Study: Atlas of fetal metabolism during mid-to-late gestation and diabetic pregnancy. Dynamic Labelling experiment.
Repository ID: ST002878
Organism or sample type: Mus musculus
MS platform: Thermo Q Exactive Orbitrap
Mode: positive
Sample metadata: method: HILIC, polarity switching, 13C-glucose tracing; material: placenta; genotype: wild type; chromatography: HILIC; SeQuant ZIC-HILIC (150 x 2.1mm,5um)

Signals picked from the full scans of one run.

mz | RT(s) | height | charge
310.0861 | 515 | 1.1e4 | -
169.0857 | 515 | 1.1e4 | -
296.0634 | 518 | 5.6e4 | -
639.1224 | 518 | 5.2e4 | -
274.0913 | 518 | 3.4e4 | -
561.1954 | 518 | 3.3e4 | 1
637.1343 | 518 | 3.0e4 | -
84.0449 | 518 | 2.4e4 | -
314.0837 | 518 | 2.2e4 | -
278.0862 | 518 | 1.9e4 | -
438.2070 | 518 | 1.6e4 | -
330.0575 | 518 | 1.3e4 | -
124.0393 | 518 | 1.3e4 | -
212.1276 | 518 | 1.2e4 | -
567.2156 | 518 | 1.1e4 | -
398.1282 | 518 | 1.1e4 | -
172.0964 | 518 | 1.0e4 | -
519.1754 | 518 | 8.8e3 | -
323.1803 | 522 | 9.2e4 | 1
212.1053 | 522 | 7.7e4 | -
272.0871 | 522 | 4.7e4 | -
187.0709 | 522 | 4.4e4 | -
329.2002 | 522 | 3.1e4 | -
771.0876 | 522 | 2.8e4 | -
262.1502 | 522 | 2.6e4 | -
422.2231 | 522 | 2.4e4 | -
292.1134 | 522 | 1.7e4 | -
166.0861 | 522 | 1.0e4 | -
319.1239 | 522 | 9.8e3 | -
222.1121 | 522 | 9.4e3 | -
241.9852 | 522 | 9.1e3 | -
153.1021 | 522 | 7.1e3 | -
297.1744 | 525 | 9.5e4 | -
234.1440 | 525 | 5.3e4 | -
273.1437 | 525 | 4.7e4 | -
312.1748 | 525 | 4.0e4 | -
546.0274 | 525 | 3.9e4 | -
279.6854 | 525 | 3.0e4 | 2
710.0723 | 525 | 2.8e4 | -
275.1705 | 525 | 2.8e4 | -
756.1710 | 525 | 2.5e4 | -
189.1232 | 525 | 2.4e4 | -
526.1255 | 525 | 2.0e4 | -
294.1642 | 525 | 1.7e4 | -
314.1814 | 525 | 1.5e4 | -
153.0657 | 525 | 8.9e3 | -
204.1340 | 528 | 9.0e4 | -
343.0112 | 528 | 8.6e4 | -
466.0195 | 528 | 5.6e4 | -
490.0720 | 528 | 4.7e4 | -
142.0202 | 528 | 3.1e4 | -
261.1548 | 528 | 2.8e4 | -
520.2516 | 528 | 2.1e4 | -
325.0916 | 528 | 1.4e4 | -
364.9929 | 528 | 1.4e4 | -
277.1386 | 528 | 1.3e4 | -
488.0014 | 528 | 1.2e4 | -
225.1229 | 528 | 1.2e4 | -
347.1663 | 528 | 9.9e3 | -
161.9924 | 528 | 9.8e3 | -
349.0723 | 528 | 6.9e3 | -
131.1623 | 528 | 5.9e3 | -
155.0700 | 528 | 5.7e3 | -
646.1936 | 532 | 9.1e4 | 1
232.1400 | 532 | 8.9e4 | -
295.1492 | 532 | 8.8e4 | 1
522.2014 | 532 | 7.9e4 | 1
120.9662 | 532 | 7.3e4 | -
527.1567 | 532 | 6.2e4 | 1
349.0534 | 532 | 6.1e4 | 1
325.1120 | 532 | 5.6e4 | 1
217.0812 | 532 | 4.9e4 | -
268.1023 | 532 | 4.5e4 | -
469.1044 | 532 | 3.7e4 | -
730.2356 | 532 | 3.4e4 | 1
301.1692 | 532 | 3.0e4 | -
847.1202 | 532 | 2.8e4 | -
587.0640 | 532 | 2.8e4 | -
74.0970 | 532 | 2.6e4 | -
787.2121 | 532 | 2.4e4 | -
487.1643 | 532 | 2.2e4 | -
423.1813 | 532 | 2.1e4 | -
142.0308 | 532 | 2.0e4 | -
112.1082 | 532 | 1.9e4 | -
559.1564 | 532 | 1.7e4 | -
728.0828 | 532 | 1.7e4 | -
205.0348 | 532 | 1.5e4 | -
335.1339 | 532 | 1.4e4 | -
631.0913 | 532 | 1.2e4 | -
231.0261 | 532 | 1.0e4 | -
271.1044 | 532 | 1.0e4 | -
397.1468 | 532 | 1.0e4 | -
290.1338 | 532 | 8.5e3 | -
220.0032 | 535 | 8.8e4 | -
706.1008 | 535 | 5.8e4 | -
446.0452 | 535 | 4.8e4 | -
233.1490 | 535 | 4.2e4 | -
589.0268 | 535 | 3.8e4 | -
219.1336 | 535 | 3.6e4 | -
730.0460 | 535 | 2.8e4 | -
687.0045 | 535 | 2.3e4 | -
179.9820 | 535 | 2.2e4 | -
143.0233 | 535 | 1.9e4 | -
708.2524 | 535 | 1.7e4 | -
290.1450 | 535 | 1.7e4 | -
476.0913 | 535 | 1.6e4 | -
213.1229 | 535 | 1.2e4 | -
304.1606 | 535 | 1.0e4 | -
163.0598 | 535 | 9.9e3 | -
253.0078 | 535 | 8.5e3 | -
221.0764 | 538 | 5.1e4 | -
545.9850 | 538 | 3.9e4 | -
212.1083 | 538 | 3.0e4 | -
145.0493 | 538 | 2.9e4 | -
248.0873 | 538 | 2.3e4 | -
244.0923 | 538 | 1.9e4 | -
465.0767 | 538 | 1.8e4 | -
247.1393 | 538 | 1.7e4 | -
319.1603 | 538 | 1.4e4 | -
535.1450 | 538 | 1.0e4 | -
142.0336 | 538 | 9.8e3 | -
112.1176 | 538 | 8.7e3 | -
72.0813 | 538 | 8.4e3 | -
161.1282 | 538 | 7.8e3 | -
169.1219 | 538 | 7.1e3 | -
335.0727 | 542 | 8.1e4 | 1
422.9772 | 542 | 3.9e4 | -
152.0703 | 542 | 3.8e4 | -
304.0783 | 542 | 3.1e4 | -
223.0740 | 542 | 2.3e4 | -
327.0078 | 542 | 2.1e4 | -
444.9592 | 542 | 1.8e4 | -
286.0676 | 542 | 1.2e4 | -
198.0757 | 542 | 1.2e4 | -
310.0981 | 542 | 9.9e3 | -
351.1863 | 545 | 4.6e4 | 1
299.9692 | 545 | 3.5e4 | -
185.9901 | 545 | 3.2e4 | -
357.2063 | 545 | 1.9e4 | -
84.0449 | 545 | 1.5e4 | -
357.0545 | 545 | 1.1e4 | -
325.9653 | 545 | 6.8e3 | -
282.1000 | 545 | 6.2e3 | -
260.1961 | 548 | 6.7e4 | -
176.9612 | 548 | 4.9e4 | -
256.9271 | 548 | 3.2e4 | -
110.0601 | 548 | 3.1e4 | -
401.9170 | 548 | 3.1e4 | -
379.9350 | 548 | 2.4e4 | -
402.0547 | 548 | 2.3e4 | -
104.0985 | 548 | 1.7e4 | -
321.9508 | 548 | 1.6e4 | -
450.1260 | 548 | 1.3e4 | -
676.1135 | 548 | 9.8e3 | -
112.0385 | 548 | 8.3e3 | -
110.1047 | 548 | 7.5e3 | -
94.0654 | 548 | 6.3e3 | -
433.3296 | 548 | 6.1e3 | -
88.0761 | 551 | 9.4e4 | -
104.1130 | 551 | 6.6e4 | -
104.1139 | 551 | 4.1e4 | -
346.0401 | 551 | 3.0e4 | -
271.0681 | 551 | 2.5e4 | -
148.0965 | 551 | 2.3e4 | -
115.0485 | 551 | 1.9e4 | -
588.0845 | 551 | 1.6e4 | -
99.0443 | 551 | 1.4e4 | -
612.1780 | 551 | 1.2e4 | -
380.8567 | 551 | 1.2e4 | -
283.9662 | 551 | 1.1e4 | -
148.1147 | 551 | 1.1e4 | -
389.1305 | 551 | 1.0e4 | -
254.9377 | 551 | 6.8e3 | -
175.0822 | 555 | 8.3e4 | -
631.1479 | 555 | 7.3e4 | 1
109.0286 | 555 | 7.1e4 | 1
447.0663 | 555 | 6.9e4 | 1
283.0182 | 555 | 6.8e4 | 1
437.1325 | 555 | 2.3e4 | -
784.1546 | 555 | 1.5e4 | -
205.0815 | 555 | 1.4e4 | -
976.3884 | 555 | 1.4e4 | -
158.0558 | 555 | 1.2e4 | -
813.7770 | 555 | 1.2e4 | -
249.0460 | 555 | 1.1e4 | -
182.0841 | 555 | 1.0e4 | -
562.1533 | 558 | 6.1e4 | 1
798.7723 | 558 | 4.3e4 | -
316.1325 | 558 | 4.1e4 | -
798.5886 | 558 | 2.9e4 | -
313.0287 | 558 | 2.4e4 | -
743.1297 | 558 | 2.3e4 | -
482.1965 | 558 | 1.7e4 | -
976.1654 | 558 | 1.4e4 | -
298.0221 | 558 | 1.3e4 | -
204.0610 | 558 | 1.2e4 | -
198.9432 | 558 | 9.8e3 | -
115.0754 | 558 | 7.1e3 | -
732.4583 | 561 | 5.5e4 | -
649.0202 | 561 | 5.2e4 | -
799.0455 | 561 | 4.8e4 | -
798.6832 | 561 | 3.8e4 | -
340.1812 | 561 | 3.7e4 | -
732.6253 | 561 | 3.4e4 | -
342.1878 | 561 | 2.1e4 | -
878.9495 | 561 | 1.8e4 | -
799.2277 | 561 | 1.8e4 | -
976.0532 | 561 | 1.8e4 | -
671.0016 | 561 | 1.6e4 | -
545.9575 | 561 | 1.5e4 | -
217.1292 | 561 | 1.5e4 | -
290.0863 | 561 | 1.3e4 | -
171.0050 | 561 | 1.3e4 | -
732.9589 | 561 | 1.2e4 | -
512.1099 | 561 | 1.1e4 | -
348.1393 | 561 | 1.1e4 | -
676.1908 | 561 | 1.1e4 | -
219.0049 | 564 | 6.1e4 | -
732.3754 | 564 | 5.9e4 | -
798.8634 | 564 | 5.8e4 | -
799.1367 | 564 | 4.3e4 | -
798.9548 | 564 | 4.2e4 | -
273.0362 | 564 | 4.1e4 | -
227.1151 | 564 | 3.3e4 | -
810.5050 | 564 | 2.7e4 | -
732.7077 | 564 | 2.5e4 | -
810.6869 | 564 | 2.5e4 | -
285.1202 | 564 | 2.5e4 | -
237.0151 | 564 | 2.3e4 | -
810.4130 | 564 | 2.2e4 | -
273.1441 | 564 | 1.9e4 | -
220.0083 | 564 | 1.8e4 | -
520.2521 | 564 | 1.7e4 | -
891.4557 | 564 | 1.6e4 | -
810.8698 | 564 | 1.6e4 | -
444.2693 | 564 | 1.6e4 | -
976.2770 | 564 | 1.5e4 | -
140.9945 | 564 | 1.2e4 | -
331.1464 | 564 | 1.1e4 | -
294.1646 | 564 | 1.0e4 | -
139.0388 | 564 | 9.9e3 | -
589.9500 | 564 | 9.5e3 | -
360.1389 | 564 | 8.3e3 | -
719.0884 | 564 | 8.1e3 | -
127.0502 | 564 | 6.9e3 | -
103.9559 | 564 | 6.8e3 | -
97.0287 | 567 | 5.7e4 | -
297.1745 | 567 | 5.6e4 | -
191.0659 | 567 | 3.7e4 | -
265.1111 | 567 | 2.9e4 | -
312.1749 | 567 | 2.8e4 | -
878.6488 | 567 | 2.7e4 | -
878.8496 | 567 | 2.4e4 | -
732.2073 | 567 | 2.1e4 | 3
122.0713 | 567 | 1.9e4 | -
878.7475 | 567 | 1.9e4 | -
551.9652 | 567 | 1.7e4 | -
649.2163 | 567 | 1.6e4 | -
189.1233 | 567 | 1.6e4 | -
742.9625 | 567 | 1.6e4 | 3
708.0795 | 567 | 1.6e4 | -
638.2034 | 567 | 1.4e4 | -
260.0522 | 567 | 1.3e4 | -
314.1810 | 567 | 1.2e4 | -
300.1911 | 567 | 1.1e4 | -
111.0443 | 567 | 7.7e3 | -
549.3971 | 567 | 7.6e3 | -
225.1230 | 567 | 6.0e3 | -
684.2539 | 571 | 8.3e4 | 1
356.2478 | 571 | 5.1e4 | -
912.0028 | 571 | 4.4e4 | -
667.2269 | 571 | 4.1e4 | 1
325.1120 | 571 | 3.6e4 | -
732.2923 | 571 | 2.8e4 | 2
567.9682 | 571 | 2.8e4 | -
706.6536 | 571 | 2.6e4 | -
590.1077 | 571 | 2.6e4 | -
618.5736 | 571 | 2.5e4 | -
274.9710 | 571 | 2.4e4 | -
567.0612 | 571 | 2.2e4 | -
587.0972 | 571 | 2.1e4 | -
743.0452 | 571 | 1.9e4 | 3
487.1648 | 571 | 1.8e4 | -
346.1247 | 571 | 1.8e4 | -
743.2141 | 571 | 1.6e4 | -
303.0466 | 571 | 1.6e4 | -
307.0319 | 571 | 1.6e4 | -
676.0379 | 571 | 1.6e4 | -
316.0323 | 571 | 1.3e4 | -
212.1116 | 571 | 1.2e4 | -
596.1846 | 571 | 1.1e4 | -
212.0619 | 571 | 9.1e3 | -
195.1225 | 571 | 8.8e3 | -
122.0269 | 571 | 8.3e3 | -
729.2297 | 571 | 7.9e3 | -
329.0039 | 571 | 7.3e3 | -
134.0447 | 574 | 9.7e4 | -
689.2093 | 574 | 6.5e4 | 1
205.1183 | 574 | 5.6e4 | -
117.1023 | 574 | 3.6e4 | -
428.0781 | 574 | 3.2e4 | -
810.5957 | 574 | 2.7e4 | -
198.0274 | 574 | 2.6e4 | -
809.0096 | 574 | 2.3e4 | -
810.7778 | 574 | 2.2e4 | -
189.1342 | 574 | 2.1e4 | -
810.3227 | 574 | 1.8e4 | -
292.9816 | 574 | 1.6e4 | -
116.1071 | 574 | 1.4e4 | -
353.2376 | 574 | 1.2e4 | -
546.0275 | 574 | 1.2e4 | -
121.9662 | 574 | 1.1e4 | -
342.1384 | 574 | 1.1e4 | -
594.6839 | 574 | 1.0e4 | -
891.3528 | 574 | 9.6e3 | -
891.6551 | 574 | 8.4e3 | -
168.0653 | 574 | 6.4e3 | -
152.0565 | 577 | 9.9e4 | -
589.0428 | 577 | 7.2e4 | 1
426.9902 | 577 | 5.8e4 | -
144.9819 | 577 | 5.3e4 | -
366.0956 | 577 | 4.0e4 | -
618.4478 | 577 | 3.4e4 | -
177.0504 | 577 | 2.7e4 | -
506.0974 | 577 | 2.2e4 | -
611.0240 | 577 | 1.9e4 | -
595.0626 | 577 | 1.8e4 | -
265.0077 | 577 | 1.8e4 | -
386.2306 | 577 | 1.4e4 | -
318.1768 | 577 | 1.4e4 | -
158.1174 | 577 | 1.2e4 | -
247.0935 | 577 | 1.2e4 | -
592.0524 | 577 | 1.1e4 | -
605.0169 | 577 | 1.0e4 | -
450.1263 | 577 | 1.0e4 | -
774.2309 | 577 | 1.0e4 | -
130.1226 | 577 | 8.5e3 | -
464.9748 | 577 | 7.1e3 | -
705.9373 | 581 | 6.6e4 | -
706.3672 | 581 | 5.5e4 | -
706.5101 | 581 | 4.1e4 | -
705.7944 | 581 | 3.2e4 | 1
176.0373 | 581 | 3.0e4 | -
823.9276 | 581 | 2.0e4 | -
405.1602 | 581 | 1.8e4 | -
988.1102 | 581 | 1.6e4 | -
359.0839 | 581 | 1.5e4 | -
892.2869 | 581 | 1.3e4 | -
870.3046 | 581 | 8.7e3 | -
706.0806 | 584 | 8.2e4 | -
706.2240 | 584 | 7.0e4 | -
386.0461 | 584 | 5.6e4 | -
221.1489 | 584 | 5.2e4 | -
617.6962 | 584 | 5.0e4 | -
823.5933 | 584 | 3.0e4 | -
199.0322 | 584 | 2.9e4 | -
538.0819 | 584 | 2.2e4 | -
83.0860 | 584 | 2.0e4 | -
823.4256 | 584 | 1.8e4 | 3
988.5122 | 584 | 1.5e4 | -
988.3133 | 584 | 1.4e4 | -
404.0943 | 584 | 1.3e4 | -
681.3528 | 584 | 1.2e4 | -
231.0107 | 584 | 1.2e4 | -
987.9094 | 584 | 1.0e4 | -
127.0390 | 587 | 7.5e4 | 1
225.0153 | 587 | 5.8e4 | -
375.1135 | 587 | 4.0e4 | -
207.0050 | 587 | 2.8e4 | -
133.0589 | 587 | 2.0e4 | -
681.0677 | 587 | 2.0e4 | -
334.1233 | 587 | 2.0e4 | -
319.1127 | 587 | 1.6e4 | -
602.1417 | 587 | 1.4e4 | -
341.0944 | 587 | 1.3e4 | -
452.1433 | 587 | 1.3e4 | -
298.9922 | 587 | 1.3e4 | -
231.0356 | 587 | 1.3e4 | -
286.0284 | 587 | 1.3e4 | -
362.1183 | 587 | 1.2e4 | -
278.0630 | 587 | 1.0e4 | -
339.0135 | 587 | 9.1e3 | -
98.9845 | 591 | 9.0e4 | -
262.1389 | 591 | 5.3e4 | -
265.0555 | 591 | 3.1e4 | -
449.0758 | 591 | 2.8e4 | -
289.0382 | 591 | 2.6e4 | -
305.0002 | 591 | 2.4e4 | -
681.2102 | 591 | 2.0e4 | -
484.2749 | 591 | 1.7e4 | -
360.9953 | 591 | 1.4e4 | -
140.0106 | 591 | 1.3e4 | -
96.0892 | 591 | 6.4e3 | -
290.1451 | 594 | 7.4e4 | -
145.0970 | 594 | 3.1e4 | -
280.9346 | 594 | 1.4e4 | -
855.0954 | 594 | 1.3e4 | 3
596.3107 | 594 | 1.2e4 | -
333.0574 | 594 | 8.0e3 | -
391.1450 | 594 | 7.0e3 | -
